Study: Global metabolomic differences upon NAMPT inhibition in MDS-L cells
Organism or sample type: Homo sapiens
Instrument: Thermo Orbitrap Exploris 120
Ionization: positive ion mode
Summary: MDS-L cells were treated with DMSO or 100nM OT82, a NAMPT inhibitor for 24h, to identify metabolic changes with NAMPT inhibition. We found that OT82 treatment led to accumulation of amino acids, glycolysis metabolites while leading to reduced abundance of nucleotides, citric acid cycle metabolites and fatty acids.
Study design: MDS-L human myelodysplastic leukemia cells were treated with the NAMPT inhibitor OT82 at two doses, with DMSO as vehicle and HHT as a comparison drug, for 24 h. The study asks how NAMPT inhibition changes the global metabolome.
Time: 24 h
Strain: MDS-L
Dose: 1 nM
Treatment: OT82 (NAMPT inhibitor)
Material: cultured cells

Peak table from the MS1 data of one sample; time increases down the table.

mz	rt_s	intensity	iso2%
480.747	42	4.2e5	-
482.744	42	3.9e5	-
364.829	42	3.7e5	-
422.788	42	3.6e5	-
244.896	42	3.1e5	-
124.938	42	3.1e5	-
200.907	42	2.9e5	-
195.003	42	2.6e5	-
398.840	42	2.5e5	-
157.084	42	2.4e5	-
416.780	42	2.4e5	-
484.788	42	2.3e5	-
378.824	42	2.1e5	-
522.762	42	2.1e5	-
462.759	42	2.0e5	-
542.747	42	2.0e5	-
306.871	42	1.9e5	-
418.777	42	1.8e5	-
638.679	42	1.6e5	-
602.703	42	1.4e5	-
124.039	42	1.3e5	-
496.721	42	1.1e5	-
440.777	42	1.1e5	-
502.825	42	4.3e5	-
300.863	42	3.7e5	-
520.765	42	3.3e5	-
336.840	42	2.9e5	-
578.724	42	2.2e5	-
420.822	42	2.1e5	-
100.989	42	1.9e5	-
538.706	42	1.9e5	-
440.825	42	1.8e5	-
580.721	42	1.8e5	-
360.819	42	1.8e5	-
464.803	42	1.7e5	-
144.066	42	1.7e5	-
360.884	42	1.7e5	-
622.784	42	1.6e5	-
600.706	42	1.5e5	-
560.783	42	1.5e5	-
660.662	42	1.4e5	-
544.744	42	1.4e5	-
658.665	42	1.4e5	-
636.682	42	1.3e5	-
338.837	42	1.1e5	-
76.039	42	1.0e5	-
380.804	42	8.4e4	-
140.011	42	3.2e5	-
524.807	42	2.7e5	-
424.785	42	2.1e5	-
494.742	42	1.8e5	-
582.765	42	1.8e5	-
116.995	42	1.6e5	-
478.780	42	1.5e5	-
662.706	42	1.3e5	-
500.780	42	1.3e5	-
498.718	42	1.3e5	-
114.092	42	1.1e5	-
702.724	42	9.6e4	-
88.076	42	9.4e4	-
600.802	42	8.3e4	-
480.777	42	7.3e4	-
642.721	42	7.2e4	-
518.799	42	7.2e4	-
266.878	42	6.6e4	-
464.752	42	5.8e4	-
171.149	43	2.7e5	-
498.783	43	2.4e5	-
480.843	43	1.7e5	-
476.736	43	1.4e5	-
114.055	43	9.8e4	-
532.698	43	8.6e4	-
332.798	43	8.3e4	-
640.677	43	7.3e4	-
662.659	43	7.1e4	-
594.651	43	6.9e4	-
780.621	43	6.5e4	-
716.623	43	6.3e4	-
546.789	43	6.2e4	-
452.757	43	6.2e4	-
260.870	43	5.6e4	-
185.115	43	5.4e4	-
372.751	43	5.3e4	-
386.761	43	4.9e4	-
496.739	43	2.2e5	-
269.138	43	8.9e4	-
580.673	43	6.8e4	-
538.736	43	5.7e4	-
146.081	43	5.6e4	-
524.708	43	4.8e4	-
160.920	43	4.7e4	-
714.579	43	1.1e5	-
334.795	43	8.6e4	-
536.692	43	7.4e4	-
720.665	43	6.9e4	-
660.614	43	6.7e4	-
616.633	43	6.1e4	-
632.641	43	6.1e4	-
104.071	43	4.9e4	-
634.638	43	1.1e5	-
